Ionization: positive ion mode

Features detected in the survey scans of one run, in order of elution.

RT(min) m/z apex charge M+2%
17.75 616.476 9.0e1 - -
17.75 516.436 8.7e1 - -
17.75 678.690 7.7e1 - -
17.75 486.398 7.1e1 - -
17.75 704.698 5.6e1 - -
17.75 470.459 5.5e1 - -
17.75 349.297 4.4e1 - -
17.75 403.309 3.9e1 - -
17.76 568.580 1.1e2 - -
17.76 459.360 1.1e2 - -
17.76 598.513 1.0e2 - -
17.76 449.384 1.0e2 - -
17.76 464.412 9.7e1 - -
17.76 450.403 8.7e1 - -
17.76 322.297 8.3e1 - -
17.76 379.307 8.2e1 - -
17.76 371.291 8.1e1 - -
17.76 617.491 7.9e1 - -
17.76 672.538 7.7e1 - -
17.76 514.436 7.3e1 - -
17.76 582.492 7.3e1 - -
17.76 621.520 6.9e1 - -
17.76 617.582 6.5e1 - -
17.76 354.290 5.8e1 - -
17.76 338.348 4.9e1 - -
17.76 291.255 4.4e1 - -
17.77 447.367 1.1e2 - -
17.77 610.629 1.1e2 - -
17.77 596.616 1.1e2 - -
17.77 466.428 1.1e2 - -
17.77 439.396 9.8e1 - -
17.77 541.460 9.7e1 - -
17.77 488.405 9.2e1 - -
17.77 526.538 8.9e1 - -
17.77 641.549 8.7e1 - -
17.77 409.357 8.5e1 - -
17.77 462.395 8.4e1 - -
17.77 512.512 8.3e1 - -
17.77 476.418 8.0e1 - -
17.77 395.340 7.4e1 - -
17.77 624.525 6.9e1 - -
17.77 697.588 6.6e1 - -
17.77 523.861 5.1e1 - -
17.77 472.381 4.8e1 - -
17.77 716.704 4.1e1 - -
17.77 355.288 3.3e1 - -
17.77 331.213 3.2e1 - -
17.77 624.209 3.1e1 - -
17.77 527.435 1.2e2 - -
17.77 629.544 1.2e2 - -
17.77 407.339 1.1e2 - -
17.77 598.525 1.1e2 - -
17.77 421.356 1.0e2 - -
17.77 540.549 9.9e1 1 -
17.77 676.662 9.7e1 - -
17.77 568.472 7.8e1 - -
17.77 747.583 7.6e1 - -
17.77 682.610 7.2e1 - -
17.77 489.334 6.0e1 - -
17.78 515.428 1.1e2 - -
17.78 195.125 5.2e1 - -
17.80 445.799 1.1e2 - -
17.81 463.814 6.4e1 - -
17.82 134.959 8.6e1 - -
17.82 103.014 8.1e1 - -
17.82 108.966 7.3e1 - -
17.83 145.926 1.0e2 - -
17.83 290.867 8.7e1 - -
17.83 137.969 6.8e1 - -
17.85 199.985 9.9e1 - -
17.85 398.761 3.7e1 - -
17.86 291.861 5.3e1 - -
17.86 140.958 4.9e1 - -
17.87 171.995 1.1e2 - -
17.87 130.011 9.9e1 - -
17.87 270.888 7.9e1 - -
17.87 306.870 5.4e1 - -
17.87 124.959 2.9e1 - -
17.88 289.860 9.7e1 - -
17.88 277.865 9.4e1 - -
17.88 271.888 8.8e1 - -
17.88 125.963 8.4e1 - -
17.88 305.883 5.8e1 - -
17.88 102.016 5.4e1 - -
17.88 126.969 5.4e1 - -
17.88 512.826 3.4e1 - -
17.88 326.881 5.9e1 - -
17.88 163.995 5.4e1 - -
17.88 138.998 5.2e1 - -
17.88 109.023 4.7e1 - -
17.89 305.877 5.9e1 - -
17.89 332.881 3.1e1 - -
17.90 143.044 3.4e1 - -
17.91 156.972 8.7e1 - -
17.91 453.788 5.8e1 - -
17.91 298.884 5.3e1 - -
17.91 176.976 4.2e1 - -
17.92 110.522 7.1e1 - -
17.92 153.001 5.8e1 - -
17.92 260.878 4.2e1 - -
17.93 169.981 1.0e2 - -
17.93 275.891 9.5e1 - -
17.93 254.860 7.2e1 - -
17.93 276.898 6.2e1 - -
17.93 256.854 5.4e1 - -
17.93 200.999 5.0e1 - -
17.93 404.811 4.6e1 - -
17.93 230.884 4.4e1 - -
17.94 259.889 8.4e1 - -
17.94 112.965 6.7e1 - -
17.94 494.809 5.3e1 - -
17.94 406.793 5.2e1 - -
17.94 180.993 4.9e1 - -
17.94 371.798 4.3e1 - -
17.94 146.979 4.2e1 - -
17.94 409.791 3.2e1 - -
17.94 254.863 7.6e1 - -
17.94 263.872 6.9e1 - -
17.94 117.937 3.0e1 - -
17.94 136.463 3.0e1 - -
17.95 147.972 1.1e2 - -
17.95 155.989 5.3e1 - -
17.95 253.844 3.1e1 - -
17.95 127.970 3.1e1 - -
17.96 141.000 3.2e1 - -
17.98 480.725 6.1e1 - -
17.99 293.874 3.2e1 - -
17.99 126.968 5.0e1 - -
18.00 114.969 1.1e2 - -
18.00 247.945 6.0e1 - -
18.00 131.974 3.5e1 - -
18.01 300.908 4.9e1 - -
18.01 223.997 3.5e1 - -
18.01 138.997 3.4e1 - -
18.01 143.048 3.2e1 - -
18.02 285.895 7.2e1 - -
18.02 184.989 6.8e1 - -
18.02 480.731 6.5e1 - -
18.02 125.965 5.3e1 - -
18.02 509.721 4.8e1 - -
18.02 271.897 4.4e1 - -
18.03 247.869 3.3e1 - -
18.04 318.795 6.1e1 - -
18.04 155.994 5.6e1 - -
18.06 143.964 6.9e1 - -
18.06 361.799 3.0e1 - -
18.09 241.884 3.0e1 - -
18.10 304.887 5.0e1 - -
18.12 275.898 4.3e1 - -
18.13 276.903 4.6e1 - -
18.13 171.998 3.8e1 - -
18.14 300.900 3.0e1 - -
18.15 158.006 7.0e1 - -
18.18 145.933 4.6e1 - -
18.20 130.009 3.5e1 - -
18.20 102.014 3.0e1 - -
18.28 142.964 7.6e1 - -
18.31 111.024 3.4e1 - -
18.39 159.970 5.2e1 - -
18.43 145.933 4.4e1 - -
18.44 182.979 4.9e1 - -
18.46 154.969 2.9e1 - -
18.48 139.966 5.2e1 - -
18.54 246.867 4.8e1 - -
18.58 186.957 4.4e1 - -
18.60 158.003 3.1e1 - -
18.65 158.005 3.9e1 - -
18.71 145.938 5.4e1 - -
18.71 186.962 3.6e1 - -
18.72 143.962 5.7e1 - -
18.73 139.967 3.4e1 - -
18.77 186.958 3.6e1 - -
18.80 139.970 4.1e1 - -
18.88 107.953 3.1e1 - -
18.90 246.863 3.2e1 - -
18.95 139.969 2.9e1 - -
19.03 163.942 3.4e1 - -
19.09 145.932 5.7e1 - -
19.10 107.953 3.5e1 - -
